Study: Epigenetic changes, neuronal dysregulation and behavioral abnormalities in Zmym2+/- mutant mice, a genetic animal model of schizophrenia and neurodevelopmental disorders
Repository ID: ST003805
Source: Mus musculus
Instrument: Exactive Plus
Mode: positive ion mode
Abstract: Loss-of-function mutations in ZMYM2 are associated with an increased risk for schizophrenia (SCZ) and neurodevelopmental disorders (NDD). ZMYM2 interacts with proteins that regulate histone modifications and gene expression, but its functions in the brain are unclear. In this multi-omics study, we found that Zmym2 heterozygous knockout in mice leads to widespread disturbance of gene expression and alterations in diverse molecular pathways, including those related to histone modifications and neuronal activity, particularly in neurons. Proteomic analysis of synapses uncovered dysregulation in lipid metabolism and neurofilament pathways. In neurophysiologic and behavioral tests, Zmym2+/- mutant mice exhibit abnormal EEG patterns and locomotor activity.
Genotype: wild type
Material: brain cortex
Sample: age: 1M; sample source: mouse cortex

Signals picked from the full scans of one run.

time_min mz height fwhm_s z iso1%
8.09 800.519 1.2e5 4 1 51
8.09 719.571 2.9e5 3 1 43
8.09 738.551 8.6e4 5 1 53
8.10 367.337 7.5e4 4 - -
8.10 736.492 1.9e5 4 1 49
8.12 731.543 5.2e5 10 1 27
8.13 558.487 7.2e5 4 1 37
8.13 726.589 1.4e5 4 1 44
8.13 536.505 3.3e5 4 1 35
8.13 518.494 1.2e5 3 1 40
8.14 806.545 1.9e5 4 1 58
8.14 574.460 7.9e4 3 - -
8.14 856.514 6.9e5 4 1 52
8.14 878.497 1.1e5 3 - -
8.15 832.514 1.3e5 4 1 47
8.15 544.459 1.4e5 5 1 39
8.15 776.522 8.0e4 3 - -
8.16 549.414 1.1e5 6 1 50
8.16 786.508 9.3e4 4 - -
8.16 924.561 7.7e4 3 1 56
8.17 776.234 1.7e5 3 1 68
8.17 900.562 1.3e5 3 1 58
8.17 828.557 8.9e4 4 1 62
8.17 920.500 9.8e4 4 2 59
8.17 638.610 7.5e4 4 - -
8.18 668.620 1.9e5 4 1 43
8.18 270.978 1.3e5 45 - -
8.18 441.395 1.8e5 5 - -
8.18 458.421 1.8e5 6 - -
8.19 413.267 2.3e5 43 - -
8.19 680.548 1.5e5 5 1 56
8.20 509.505 3.6e5 5 1 33
8.22 718.539 3.3e5 12 1 43
8.22 882.529 4.9e5 4 - -
8.22 904.511 8.0e4 4 - -
8.23 722.555 6.1e5 4 1 49
8.23 700.573 1.6e5 4 1 54
8.23 746.578 9.7e4 4 1 53
8.25 479.408 2.5e5 5 - -
8.25 742.584 1.8e5 5 1 57
8.25 764.566 6.4e5 5 1 49
8.25 784.489 1.9e5 4 1 46
8.25 806.472 9.4e4 4 - -
8.26 576.497 1.5e5 3 1 36
8.26 455.410 1.5e5 4 - -
8.26 252.046 3.1e5 40 - -
8.26 911.514 8.9e4 6 - -
8.27 514.484 9.6e4 9 - -
8.28 626.216 1.6e5 3 1 54
8.28 807.564 9.8e4 7 - -
8.30 826.536 4.0e5 7 1 50
8.30 624.506 2.5e5 3 - -
8.30 372.746 1.5e5 4 - -
8.30 927.498 1.3e5 3 1 67
8.30 808.425 8.1e4 3 - -
8.30 785.941 3.4e5 3 - -
8.30 905.515 3.0e5 3 1 55
8.30 775.954 1.6e5 5 - -
8.30 714.506 1.2e5 4 - -
8.30 884.536 2.0e5 4 1 27
8.30 790.491 1.1e5 3 - -
8.30 888.517 8.1e4 6 - -
8.31 744.494 7.4e5 3 1 37
8.31 784.937 6.9e5 3 2 90
8.31 623.504 5.0e5 3 - -
8.31 692.919 3.1e5 3 2 80
8.31 792.919 2.5e5 3 1 60
8.31 717.530 2.2e5 2 2 78
8.31 803.912 1.8e5 3 2 98
8.31 734.571 1.5e5 3 1 68
8.31 846.399 1.3e5 2 - -
8.31 477.370 1.3e5 51 1 35
8.31 786.478 1.2e5 3 1 53
8.31 782.465 1.1e5 6 - -
8.31 870.523 9.5e4 5 - -
8.31 795.928 7.5e5 3 2 73
8.31 806.920 4.3e5 3 2 72
8.31 840.535 4.2e5 3 1 48
8.31 729.022 4.2e5 3 1 16
8.31 764.942 2.3e5 4 2 73
8.31 985.530 1.9e5 3 1 52
8.31 859.504 1.8e5 2 - -
8.31 814.902 1.5e5 2 2 86
8.31 829.472 1.0e5 3 - -
8.31 292.103 9.8e4 5 - -
8.31 882.455 8.8e4 3 - -
8.31 373.248 8.6e4 3 - -
8.31 835.409 8.2e4 3 2 91
8.32 778.536 3.3e5 11 - -
8.32 764.593 2.0e5 3 1 43
8.32 887.514 1.8e5 6 - -
8.32 274.092 1.6e5 3 - -
8.32 760.490 1.6e5 3 - -
8.32 815.035 9.6e4 5 2 90
8.32 916.525 8.7e4 3 - -
8.32 793.421 2.4e5 3 - -
8.32 825.558 2.0e5 4 - -
8.32 868.521 1.5e5 4 - -
8.32 849.406 1.4e5 3 2 90
8.32 811.535 9.5e4 3 - -
8.32 968.541 7.5e4 1 - -
8.33 744.599 5.7e5 4 1 54
8.33 786.442 1.3e5 3 - -
8.33 765.943 1.2e5 4 - -
8.33 776.582 9.3e4 6 - -
8.33 792.554 6.5e5 5 1 49
8.33 750.507 1.5e5 3 1 48
8.33 880.484 1.2e5 2 - -
8.33 727.039 1.2e5 3 1 59
8.33 716.229 1.0e5 4 - -
8.33 430.390 8.3e4 19 - -
8.34 858.502 4.1e5 3 - -
8.34 824.556 3.9e5 3 - -
8.34 766.580 2.0e5 3 1 65
8.34 869.525 9.6e4 4 - -
8.34 495.441 9.0e4 16 - -
8.34 562.520 8.8e4 10 - -
8.34 810.520 2.8e5 3 - -
8.34 736.927 1.0e5 5 - -
8.34 717.230 7.8e4 4 - -
8.34 554.426 7.7e4 4 - -
8.34 812.546 1.1e5 2 - -
8.34 552.636 1.0e5 5 - -
8.34 580.494 7.6e4 6 - -
8.35 369.352 3.7e5 6 1 30
8.35 852.479 1.3e5 3 - -
8.35 414.358 9.5e4 60 - -
8.35 982.458 8.9e4 4 - -
8.35 371.265 8.4e4 3 - -
8.35 584.452 8.1e4 12 - -
8.36 897.482 3.8e5 4 1 50
8.36 830.496 3.4e5 4 1 43
8.36 553.424 2.6e5 5 - -
8.36 988.476 1.8e5 3 1 58
8.36 741.531 1.5e5 4 - -
8.36 562.484 1.0e5 3 - -
8.36 575.504 1.0e5 5 - -
8.36 497.397 9.8e4 5 - -
8.36 506.458 8.7e4 4 - -
8.36 816.510 8.1e4 5 - -
8.36 578.443 2.5e5 3 1 37
8.36 736.584 1.1e5 4 1 60
8.36 658.526 1.0e5 6 - -
8.36 890.576 1.0e5 3 1 56
8.37 569.382 3.5e5 6 1 48
8.37 535.434 1.6e5 7 - -
8.37 965.467 1.3e5 5 1 51
8.37 752.520 1.3e5 4 - -
8.37 245.132 1.1e5 57 - -
8.37 530.479 9.8e4 3 - -
8.37 761.518 9.7e4 4 - -
8.37 889.496 8.2e4 1 - -
8.37 744.555 4.7e5 5 1 48
8.37 639.496 1.7e5 6 - -
8.37 492.442 1.7e5 4 1 40
8.37 900.488 1.1e5 3 2 81
8.37 862.543 1.0e5 3 - -
8.37 971.486 9.8e4 4 - -
8.38 456.441 1.2e5 9 - -
8.38 764.541 8.4e4 3 - -
8.39 937.531 1.3e5 5 1 63
8.39 720.563 7.9e5 3 1 40
8.39 450.358 6.8e5 59 - -
8.39 852.553 6.4e5 6 1 58
8.39 726.589 3.5e5 7 - -
8.39 834.505 2.9e5 3 1 56
8.39 760.515 2.4e5 4 - -
8.39 810.505 2.4e5 3 1 62
8.39 961.530 2.3e5 3 1 57
8.39 439.415 2.2e5 6 - -
8.39 523.473 1.3e5 3 - -
8.39 747.603 9.3e4 4 1 50
8.39 892.527 8.1e4 2 1 68
8.39 502.484 7.7e4 4 - -
8.39 472.400 7.5e4 10 - -
8.40 285.243 1.2e5 8 - -
8.40 453.431 1.1e5 5 - -
8.40 856.487 9.9e4 3 1 47
8.40 784.513 5.6e5 4 1 44
8.40 741.493 2.5e5 3 1 48
8.40 493.424 2.3e5 5 1 34
8.40 394.295 1.2e5 58 - -
8.40 724.572 1.1e5 3 - -
8.40 832.488 1.1e5 3 - -
8.40 572.503 9.9e4 3 - -
8.41 727.592 1.9e5 7 - -
8.41 759.565 8.9e4 6 - -
8.42 396.420 8.2e4 3 - -
8.42 758.562 3.5e5 7 - -
8.42 434.276 1.5e5 56 - -
8.42 863.514 9.3e4 10 - -
8.43 788.549 5.6e5 3 1 47
8.43 425.399 2.5e5 5 - -
8.43 815.479 1.1e5 3 - -
8.43 793.501 2.8e5 3 1 55
8.43 519.439 9.4e4 5 - -
8.43 785.579 7.5e4 3 - -
8.44 741.526 1.1e5 2 - -
8.44 302.938 8.2e4 5 - -
8.44 486.416 7.7e4 7 - -
